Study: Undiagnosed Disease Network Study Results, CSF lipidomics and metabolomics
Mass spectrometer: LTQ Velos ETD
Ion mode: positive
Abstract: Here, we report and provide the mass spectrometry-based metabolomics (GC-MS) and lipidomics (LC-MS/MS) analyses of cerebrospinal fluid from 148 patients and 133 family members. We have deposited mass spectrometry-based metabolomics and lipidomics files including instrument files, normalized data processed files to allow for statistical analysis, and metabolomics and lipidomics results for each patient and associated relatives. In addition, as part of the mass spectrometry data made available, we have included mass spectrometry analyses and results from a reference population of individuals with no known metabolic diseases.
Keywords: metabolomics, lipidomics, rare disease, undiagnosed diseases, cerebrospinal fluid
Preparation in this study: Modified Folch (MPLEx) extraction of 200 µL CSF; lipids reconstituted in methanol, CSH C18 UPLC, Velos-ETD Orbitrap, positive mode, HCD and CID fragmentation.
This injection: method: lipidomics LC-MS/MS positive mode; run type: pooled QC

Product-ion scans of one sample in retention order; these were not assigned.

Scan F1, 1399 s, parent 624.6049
297.2905 2
313.3223 2
349.3305 2
366.0796 2
383.4012 2
384.3693 2
491.3432 2
520.3178 2
539.3565 2
548.4072 2
564.5926 4
566.9275 2
568.3566 5
596.3511 3
606.6954 12
607.5301 5
616.4429 3
624.5977 100

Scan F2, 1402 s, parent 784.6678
101.8558 3
106.0951 3
116.1516 3
143.8357 3
160.0246 3
184.0741 100
191.8743 3
233.1796 3
264.2685 11
298.6955 3
309.2807 7
392.3243 5
638.5496 4
638.7375 4
643.6005 5
657.7982 4

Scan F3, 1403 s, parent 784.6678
184.1368 6
392.3565 6
393.3627 7
394.3223 3
483.5046 1
511.3137 1
604.6153 23
622.6495 9
643.6418 39
644.3095 1
724.9011 2
725.5914 5
749.6801 1
766.7043 100
767.6406 2

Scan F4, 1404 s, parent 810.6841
146.9826 16
177.7808 4
184.0740 100
185.0778 4
262.2538 9
263.2558 7
264.2706 14
291.2329 5
396.0444 4
418.3408 10
419.3449 6
558.3198 4
576.0837 3
627.5914 42
648.6262 6
744.6354 4
751.5851 17
788.1599 4

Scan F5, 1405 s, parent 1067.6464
843.3976 3
899.4587 21
955.5205 100
1011.5855 13

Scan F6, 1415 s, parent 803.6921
184.0873 100
185.0626 25
186.0515 7
785.0088 2
785.7984 24

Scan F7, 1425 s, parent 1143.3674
459.4773 17
759.8971 29
791.6305 22
792.5480 30
809.9588 26
818.8348 51
824.0426 29
858.7284 19
994.2036 30
1013.4832 19
1040.4941 24
1059.1000 68
1082.9261 25
1083.8905 100
1085.8944 52
1096.9852 46
1124.9500 56
1125.7363 20

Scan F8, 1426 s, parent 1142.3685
339.4116 17
395.2800 26
765.3841 22
796.6835 36
852.7090 50
856.5984 18
858.6591 23
916.8395 18
959.1155 26
1057.9351 55
1079.9376 17
1082.8966 100
1084.8940 25
1086.0244 48
1086.6548 27
1097.8357 39
1106.1965 32
1124.7953 17

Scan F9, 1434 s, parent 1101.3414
237.1650 2
239.1431 2
465.5427 4
755.1652 2
755.7994 2
756.7950 7
757.7309 7
761.4546 2
793.5634 2
818.7821 3
831.4411 5
1017.7626 1
1044.6111 4
1051.4615 5
1053.1796 100
1053.8586 2
1077.1899 1
1083.8531 15

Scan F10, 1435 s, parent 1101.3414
237.0443 6
755.6243 8
756.4872 23
757.6437 4
791.5126 2
792.7521 2
816.6570 2
830.2116 3
951.6196 2
1037.9618 2
1040.8176 3
1041.6177 3
1042.6439 2
1050.5881 7
1052.2070 100
1076.0022 3
1082.8550 18
1083.7365 9

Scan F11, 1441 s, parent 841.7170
184.0705 100
525.5646 4
526.4301 1
632.8026 3
633.7628 2
764.8010 1
780.7672 4
781.7499 25
782.7200 14
794.6627 2
812.0217 10
812.8289 2
823.8253 27
832.5682 1

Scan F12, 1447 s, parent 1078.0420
465.5340 11
466.5007 7
635.0250 6
635.6682 13
686.9120 2
731.6257 15
732.5708 53
733.5236 100
734.3710 7
837.6348 5
1009.9236 2
1017.6552 8
1018.7404 3
1030.9424 5
1048.6583 3
1059.9727 9
1060.8817 10
1069.6019 2

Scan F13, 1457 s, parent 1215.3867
471.1091 88
581.4054 57
733.4189 55
743.8770 61
827.1190 47
896.7469 49
1040.7990 80
1057.8717 71
1062.9630 48
1098.2621 70
1130.9263 76
1131.7167 55
1156.0016 71
1156.9901 77
1158.5553 57
1176.9871 54
1181.0676 100
1199.0061 58

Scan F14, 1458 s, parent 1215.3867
500.0449 28
575.3588 31
853.7750 28
888.5879 40
964.8494 26
1031.6158 27
1065.0514 24
1077.0781 25
1099.0125 33
1130.2841 100
1154.9485 49
1157.0233 56
1160.2805 28
1176.8524 37
1179.0592 53
1179.7427 38
1196.9678 58
1197.8738 60

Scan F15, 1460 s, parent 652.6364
297.2591 15
366.9870 8
592.5129 14
594.5121 15
595.3509 9
616.4432 11
634.5416 100
635.4788 98

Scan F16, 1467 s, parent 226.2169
109.9061 2
123.1642 23
136.1358 4
141.0989 60
142.0267 3
150.1326 22
154.1837 2
165.1907 3
166.1205 100
167.1860 95
168.1914 30
169.1726 11
184.1784 10
185.0226 6
198.1009 4
208.2239 20

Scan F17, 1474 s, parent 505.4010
253.0349 8
280.8789 16
282.3355 8
393.3460 9
405.2923 11
407.3104 10
408.3021 10
431.3404 10
445.1898 40
447.3513 34
449.4527 14
459.3922 9
461.4046 8
463.0553 10
469.2915 10
487.4360 79
488.4014 26
496.8948 100

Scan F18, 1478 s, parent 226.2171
86.1183 94
100.1280 85
127.1493 6
136.1431 2
141.1573 54
152.1147 2
165.1398 6
166.1129 100
167.2138 79
168.1995 20
169.1885 15
185.0018 3
194.1661 3
198.2457 2
208.1633 16
209.1147 14

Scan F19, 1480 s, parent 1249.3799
102.0406 4
118.9779 4
133.8259 5
154.0216 5
163.0602 6
166.0285 5
207.0710 5
223.0660 13
237.0802 100
238.0798 26
239.0757 18
268.9272 5
311.0991 5
430.8470 5
1052.1079 5
1119.6219 6
1156.6434 5

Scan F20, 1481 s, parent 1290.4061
940.5333 28
942.9065 40
961.0893 63
971.8809 29
1007.4070 26
1062.0383 35
1072.7025 47
1126.0576 25
1127.6903 21
1206.5950 87
1231.1166 92
1232.3435 100
1241.8254 33
1253.7065 48
1254.9023 55
1264.7803 21
1272.9873 35
1282.7898 71

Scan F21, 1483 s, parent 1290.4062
655.5774 39
899.6826 27
957.7567 20
1008.4603 100
1104.2885 30
1132.2408 71
1156.7865 19
1181.2659 64
1216.2546 34
1230.5586 47
1231.6510 38
1239.0222 51
1243.1823 43
1244.6284 78
1246.1533 20
1257.4946 29
1272.2928 18
1273.2734 22

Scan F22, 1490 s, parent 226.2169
86.1100 22
100.1080 26
123.1324 6
127.1159 1
128.1439 1
136.0784 1
141.0667 12
150.1472 6
154.1363 1
155.1472 1
166.0588 27
168.1693 8
180.1108 1
184.2386 3
194.1522 1
208.1743 5
209.1942 2
226.2152 100

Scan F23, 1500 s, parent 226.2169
86.0937 26
99.1376 1
100.1220 30
123.1048 4
126.0950 1
127.0995 2
140.1461 2
141.1250 16
150.1156 4
155.1644 1
165.1196 1
166.1052 27
167.1576 20
168.1395 5
180.2069 2
184.1595 2
208.2343 7
226.2147 100

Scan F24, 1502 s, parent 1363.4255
845.6658 25
858.7709 49
863.3838 27
960.0780 26
980.9017 20
998.6597 27
1104.1350 22
1134.3395 22
1195.7551 27
1215.1544 26
1261.9581 20
1292.1403 21
1304.2467 29
1306.5156 29
1327.8130 57
1334.2247 30
1346.1462 59
1347.0579 100

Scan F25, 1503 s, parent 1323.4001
149.0448 5
207.0675 6
223.0637 16
237.0802 100
238.0813 21
290.8594 4
311.0974 8
312.1182 4
577.9192 4
578.7001 4
713.4592 5
826.6724 5
883.9026 4
950.6541 3
1209.9169 4
1247.3484 4

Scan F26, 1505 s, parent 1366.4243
418.7824 100
531.5950 26
771.1179 37
797.7427 33
919.6844 81
947.7942 27
950.4821 33
963.1149 45
998.9381 52
1076.8718 43
1137.8346 54
1216.6429 73
1292.1359 30
1298.0111 47
1303.6498 60
1304.5101 99
1340.1362 76
1349.1428 37

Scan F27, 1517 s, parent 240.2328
83.1058 2
100.1088 100
123.1130 10
136.1207 7
141.1441 29
154.1904 9
155.1806 8
164.1704 19
170.1763 3
180.1213 32
181.1591 81
183.2177 6
194.1680 4
206.2534 4
222.1784 15
223.2536 12

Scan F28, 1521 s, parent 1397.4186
111.1182 6
163.8416 6
223.0631 11
236.0327 6
237.0801 100
238.0818 16
239.0772 9
293.7524 7
356.6976 6
404.3997 7
461.8593 7
602.1328 6
718.9575 8
1262.4474 6

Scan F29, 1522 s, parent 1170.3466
339.1728 18
564.2775 16
856.0270 16
919.7674 24
1021.1726 43
1023.4459 18
1025.7396 26
1027.9349 19
1060.1384 20
1086.1218 19
1110.9757 41
1114.7994 76
1127.4807 33
1134.4453 25
1137.0428 16
1141.1272 16
1153.1378 100
1154.1479 53

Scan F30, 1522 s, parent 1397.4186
107.0080 4
149.0452 5
163.0619 5
164.8390 4
207.0707 7
221.0849 5
223.0643 12
224.9271 4
225.0434 7
237.0802 100
238.0806 18
311.0972 4
320.0584 4
523.8691 5
979.1377 4
990.4070 4
1224.7781 4
1326.7522 5

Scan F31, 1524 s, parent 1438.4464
311.0583 88
730.6524 65
858.0787 41
1100.8313 63
1109.9458 60
1123.8628 54
1131.8033 45
1138.3407 82
1158.8502 65
1249.8940 52
1305.6322 36
1321.3309 100
1352.8887 93
1356.1246 98
1372.3422 40
1386.8650 72
1403.1571 45
1429.5233 52

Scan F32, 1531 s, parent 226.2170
100.1290 91
122.1156 3
123.0992 21
124.0095 2
140.1628 6
141.1578 48
143.1065 2
165.0423 2
166.1316 100
167.1840 59
168.1948 30
173.1581 2
184.1423 9
185.0320 4
190.1666 2
197.9524 2
208.1244 19
209.1397 7

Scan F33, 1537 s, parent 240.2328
100.1296 100
114.1411 4
136.1736 5
142.1655 5
155.1898 9
164.1744 25
169.1621 5
179.1638 2
180.1281 29
182.2150 9
194.1823 3
208.1612 3
212.0618 3
222.2122 14
223.2636 15

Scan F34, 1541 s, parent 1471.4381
829.2460 1
905.2247 1
978.8990 1
1126.3599 2
1127.3033 3
1199.5037 3
1200.4164 4
1201.3937 8
1407.6439 1
1408.6479 2
1409.3284 2
1420.5610 1
1421.6849 14
1422.7897 84
1423.4172 100

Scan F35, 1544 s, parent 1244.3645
566.1761 10
613.6137 10
721.5080 20
727.4256 13
895.0955 12
896.9296 13
910.7880 11
1031.3545 13
1078.0162 12
1095.6007 11
1129.8329 14
1185.6912 17
1187.6243 21
1206.3279 16
1214.3977 21
1224.6906 14
1227.1233 100
1228.1798 22

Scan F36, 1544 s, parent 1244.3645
715.5977 16
828.9496 17
857.6343 18
888.7265 16
1094.4003 21
1103.0245 48
1112.0826 32
1142.3021 16
1174.0527 31
1181.0657 29
1184.5073 50
1196.1406 20
1204.8348 26
1209.0499 21
1213.8143 35
1225.9432 100
1227.3322 71
1229.8033 27

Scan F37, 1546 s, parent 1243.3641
440.0834 5
558.3218 5
937.5117 5
979.4489 8
1008.4451 13
1077.9103 12
1093.7260 6
1106.9351 5
1158.2483 17
1182.8077 9
1183.4689 5
1185.8384 7
1194.9445 6
1198.4586 7
1205.2977 6
1225.1720 100
1225.9684 50
1227.0167 5

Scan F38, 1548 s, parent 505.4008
223.2498 13
253.0042 25
281.0806 24
282.1078 14
283.0688 49
299.0506 11
417.1434 27
420.1813 15
445.3201 28
446.3055 18
447.2081 48
460.1854 13
464.3490 12
469.2527 12
487.3445 100
488.3645 51
496.8259 78
497.4819 47

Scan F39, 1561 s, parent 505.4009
253.1327 25
281.1750 47
282.2013 35
283.2190 70
301.3353 14
343.0141 18
407.8890 13
417.1079 65
419.9848 18
445.2022 54
446.2183 17
447.3060 38
461.4469 17
470.3539 14
487.4427 100
488.3958 56
496.8800 61
497.4954 80

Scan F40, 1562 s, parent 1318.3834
737.3483 28
749.6769 57
786.9973 62
804.5353 46
854.6131 31
923.7122 36
970.7119 74
1052.9779 31
1079.9252 47
1145.9280 29
1165.8798 42
1204.1388 31
1234.2849 63
1263.1447 100
1265.1299 45
1268.1493 35
1283.4202 30
1302.1385 42

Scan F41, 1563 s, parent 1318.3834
644.2779 65
985.0019 57
991.6371 56
1035.2278 48
1036.9197 85
1070.8408 54
1078.8629 52
1083.5208 62
1120.6992 55
1168.0667 94
1199.5635 100
1251.5000 57
1260.6521 53
1269.0590 81
1281.2015 63
1282.2307 50
1300.0697 80
1301.1749 54

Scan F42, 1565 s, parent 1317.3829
725.4022 10
733.3719 16
834.2302 18
931.5944 19
983.1760 11
992.9257 19
996.5854 23
1004.7849 12
1079.7771 27
1163.1136 32
1167.0205 18
1174.1339 30
1254.9001 25
1258.6334 19
1259.5878 36
1298.9827 100
1301.9583 33
1303.7345 22

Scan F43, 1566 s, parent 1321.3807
759.6922 19
1000.8790 18
1019.7600 21
1021.3492 19
1038.7333 30
1069.7128 16
1125.1870 21
1129.8573 21
1171.9574 23
1207.6641 19
1236.7098 23
1240.0604 26
1260.1515 26
1262.1580 32
1263.4500 16
1264.1439 26
1303.1466 100
1304.5653 19

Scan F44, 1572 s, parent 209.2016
138.0564 7
139.1683 57
149.0307 85
151.1495 6
152.1525 76
153.0761 17
163.1978 5
167.0393 29
182.2239 100
191.1236 85
192.2317 48
206.2625 11

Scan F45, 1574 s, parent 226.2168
69.0802 3
86.1222 80
100.1326 94
123.0987 15
126.1615 3
141.1849 54
150.1943 16
166.1145 100
167.2087 81
168.1646 28
169.1874 7
184.1558 11
185.1076 2
208.1162 18

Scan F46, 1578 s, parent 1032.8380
504.3519 4
522.4769 1
613.7526 2
614.6779 5
750.7242 3
768.6866 12
848.9479 2
850.0048 3
948.2258 2
972.7899 6
973.8957 4
981.9178 2
983.9534 22
998.0111 2
999.8884 100
1000.5928 2
1015.2378 7
1015.9609 28

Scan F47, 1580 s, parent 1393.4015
961.5931 34
998.5531 33
1059.1117 25
1060.2964 27
1068.6353 27
1070.5829 26
1105.9688 43
1138.7362 23
1165.1659 64
1194.8691 100
1281.9749 65
1307.9674 59
1328.3846 33
1330.2404 30
1332.2200 41
1333.3010 49
1350.2997 23
1375.3940 67

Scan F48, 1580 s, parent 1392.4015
876.8867 94
998.8611 21
1056.8699 100
1072.7860 49
1137.4028 34
1261.2257 83
1297.3646 42
1317.7896 52
1324.9603 65
1325.6862 34
1327.1493 28
1327.9813 44
1329.0334 34
1331.0917 80
1338.5411 21
1357.2385 37
1375.1083 45
1382.6980 76

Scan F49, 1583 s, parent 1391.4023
1055.7560 24
1057.8861 25
1156.9681 19
1241.0513 28
1269.3390 17
1306.1791 14
1314.1200 15
1326.2036 14
1327.8430 26
1329.1105 17
1331.3195 13
1335.1455 30
1344.1893 23
1352.9346 14
1356.2795 24
1374.0388 100
1374.9269 26
1376.9764 17

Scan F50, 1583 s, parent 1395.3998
831.8092 33
858.7587 43
1021.7107 66
1054.8494 55
1061.3267 32
1128.9224 58
1144.1097 39
1258.6619 40
1263.0994 56
1294.3967 31
1310.8862 76
1340.0309 33
1346.0719 42
1349.9392 41
1360.2631 100
1376.9845 85
1377.9756 62
1386.0140 66

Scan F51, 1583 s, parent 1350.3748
281.0458 15
298.9463 2
324.9575 11
326.9985 5
341.0227 25
355.0503 86
359.0831 6
369.0861 5
415.0984 7
429.0472 100
503.0972 45
576.6304 2
577.2311 8
651.1627 3
1315.3181 3
1317.1495 3
1332.0602 3
1333.2329 12

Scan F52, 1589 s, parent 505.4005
253.0211 26
269.1684 13
283.1930 13
285.0691 19
305.3170 11
329.2594 9
417.3248 11
420.2444 12
421.2009 11
428.3790 10
445.1116 44
446.1152 19
447.2961 36
461.2915 15
487.2865 100
488.3618 64
496.8560 82
497.5464 32

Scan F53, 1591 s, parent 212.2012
57.9123 11
98.1123 3
109.1464 5
128.0935 5
130.1166 4
136.1216 6
137.1230 2
141.1296 100
148.1354 4
150.1961 6
151.1888 4
153.1335 43
154.1332 29
170.1847 11
183.1748 4
184.2137 4
194.2185 31
195.1901 21

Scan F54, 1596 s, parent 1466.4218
563.2760 17
839.7007 30
921.6500 26
1101.5438 30
1139.4933 16
1156.2271 12
1220.8616 46
1229.3708 12
1316.8170 39
1382.2898 83
1404.0354 32
1417.3995 21
1426.0597 37
1434.3135 49
1448.0476 18
1449.0582 100
1449.7368 18
1457.1188 33

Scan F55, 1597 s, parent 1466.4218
800.3516 3
952.9436 6
1095.1267 14
1139.0392 6
1149.4728 7
1242.3680 18
1347.8654 4
1376.2606 5
1401.4746 6
1406.3060 7
1406.9745 6
1408.1470 24
1424.7542 13
1437.2112 6
1448.1520 8
1449.0635 11
1450.4966 4
1466.4164 100

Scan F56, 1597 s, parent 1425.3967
325.0451 15
326.0765 6
327.0560 8
341.1366 34
342.0905 9
355.0706 96
356.1241 21
359.0585 7
369.2168 6
415.0851 8
416.0643 4
429.0878 100
430.1240 44
503.1154 59
504.1447 27
1392.3812 5
1407.6530 7
1408.3716 8

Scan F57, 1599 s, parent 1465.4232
871.3596 27
917.7029 18
1145.4551 37
1159.1420 23
1179.8008 25
1214.0692 24
1302.7155 50
1315.4608 19
1332.2931 26
1379.8867 28
1405.2390 100
1407.0051 29
1408.2185 20
1421.8953 27
1435.3085 79
1448.0031 21
1449.0811 25
1453.2340 24

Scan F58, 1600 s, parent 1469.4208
561.4348 40
991.5468 36
1022.4700 52
1105.8666 33
1157.1326 44
1337.9100 37
1348.0327 54
1358.2195 29
1384.5258 46
1410.0837 50
1424.2150 48
1428.1505 41
1431.6434 53
1433.2144 100
1433.9857 36
1450.1277 60
1450.9723 42
1452.0460 30

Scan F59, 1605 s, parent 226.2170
100.1310 28
122.1424 1
123.1655 4
126.1475 1
127.1709 2
140.1700 2
141.1446 14
150.1903 4
154.1944 1
155.1902 1
166.1043 27
167.1740 18
168.1967 7
185.1506 1
198.2207 1
208.1507 3
209.2387 4
226.2203 100

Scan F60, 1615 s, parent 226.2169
98.1000 1
100.1174 30
123.1103 4
126.1504 1
136.1596 2
141.1289 13
143.1451 1
150.1214 5
154.1503 1
155.1808 1
165.0461 1
166.2027 30
167.1727 22
168.1627 7
184.2036 3
208.1431 4
209.2165 3
226.2193 100

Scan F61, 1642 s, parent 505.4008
253.1082 20
269.0176 5
283.1342 4
405.3323 5
417.3040 5
420.2912 4
421.1557 5
429.1314 4
445.2998 16
446.3733 4
447.2766 11
448.2512 7
461.0259 4
463.6521 6
487.3698 31
488.2854 25
497.1262 41
505.4054 100

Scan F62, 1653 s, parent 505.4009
235.1032 8
253.1114 22
267.2367 10
269.0807 8
307.3642 9
388.1315 9
393.0887 12
417.1519 10
429.4502 11
431.3961 10
434.6912 9
445.1563 23
446.0874 14
447.2673 41
487.4102 93
488.3484 57
497.1663 100
498.1611 8

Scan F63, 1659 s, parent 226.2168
83.0491 3
100.1267 98
123.1125 17
141.1333 45
150.1702 21
166.1086 100
167.2002 67
168.1959 24
169.1609 12
184.2156 7
185.0639 3
208.2242 22
209.2337 18

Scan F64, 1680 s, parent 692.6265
177.1504 1
309.3232 5
369.3888 50
370.3969 100
371.4474 59
453.2924 2
488.3462 1
561.4813 1
590.6663 3
630.2643 1
632.5442 3
634.5423 2
635.4128 2
647.9062 1
657.7670 4
674.4960 14
675.6210 49
692.6196 29

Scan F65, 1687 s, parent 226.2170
57.9262 2
72.1055 8
86.1016 100
99.1104 2
123.1226 19
126.1214 3
138.1648 2
140.1277 12
141.1011 53
143.1761 3
154.1649 8
166.0930 91
167.1653 79
168.1591 29
180.1611 3
208.1525 15
209.1520 19

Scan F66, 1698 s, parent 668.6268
273.3000 1
283.2426 2
369.4421 38
370.3881 100
371.4120 70
415.0691 1
608.7081 1
610.4670 1
611.3692 1
650.7307 3
651.6753 9
659.4135 2
660.5022 1

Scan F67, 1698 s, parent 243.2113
95.1093 12
107.1169 15
109.1188 11
119.1127 5
121.1132 25
133.1738 31
135.1130 70
145.1748 3
147.1037 81
159.0812 11
161.1456 100
163.1977 3
173.1252 28
175.1540 6
183.1904 5
187.1622 48
201.1685 22
215.2119 26

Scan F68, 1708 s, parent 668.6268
283.2072 59
369.4452 27
370.4170 100
371.4147 45
519.3992 11
540.4037 13
584.2177 10
595.2625 10
608.5286 15
609.4951 42
610.6809 26
611.3654 18
612.3995 10
633.6323 10
650.5892 78
651.6236 63
658.6592 14
659.8165 55

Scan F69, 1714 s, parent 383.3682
135.1308 62
147.1281 48
149.1861 43
161.1508 70
163.1740 28
175.2027 41
189.2120 60
203.1903 63
215.1809 39
229.2288 33
243.2430 100
247.2549 61
257.2542 70
273.2773 53
285.2505 29
287.3232 39
299.3182 36
301.2971 63

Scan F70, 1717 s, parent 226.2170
57.9851 1
122.1099 1
123.1666 7
125.1461 1
141.1105 20
142.1502 1
150.1458 6
165.2151 1
166.1558 29
167.1616 27
169.2181 3
180.1945 1
198.1618 1
208.1369 5
209.2258 5
226.2140 100

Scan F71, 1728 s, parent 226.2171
69.1018 1
100.0882 27
101.0136 1
122.1129 1
123.0727 4
127.1555 1
140.0830 2
141.1171 14
152.1308 1
155.1718 1
165.1443 1
166.1395 26
167.1651 24
168.1240 8
184.1838 2
208.2059 7
209.1820 3
226.2144 100

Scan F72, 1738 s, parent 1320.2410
998.2155 16
1011.5033 10
1013.7111 7
1068.9673 16
1170.5618 15
1227.3295 13
1229.0372 6
1245.7095 6
1267.1461 22
1267.8794 12
1270.8962 16
1276.9711 9
1278.9814 11
1284.1926 23
1301.8395 100
1302.9360 9
1303.5681 7
1307.5328 10

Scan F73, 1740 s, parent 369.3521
135.0882 62
147.0973 56
149.1205 46
161.1236 81
175.1402 42
189.1427 58
203.1837 65
205.1794 27
215.1555 46
219.2496 36
229.1792 46
233.2451 89
243.1817 100
247.2390 30
257.2085 56
259.2267 73
273.2555 43
287.2690 70

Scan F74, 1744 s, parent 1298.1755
146.8338 97
356.2776 92
407.4060 92
480.7630 87
569.8202 89
585.7316 100
610.1840 92
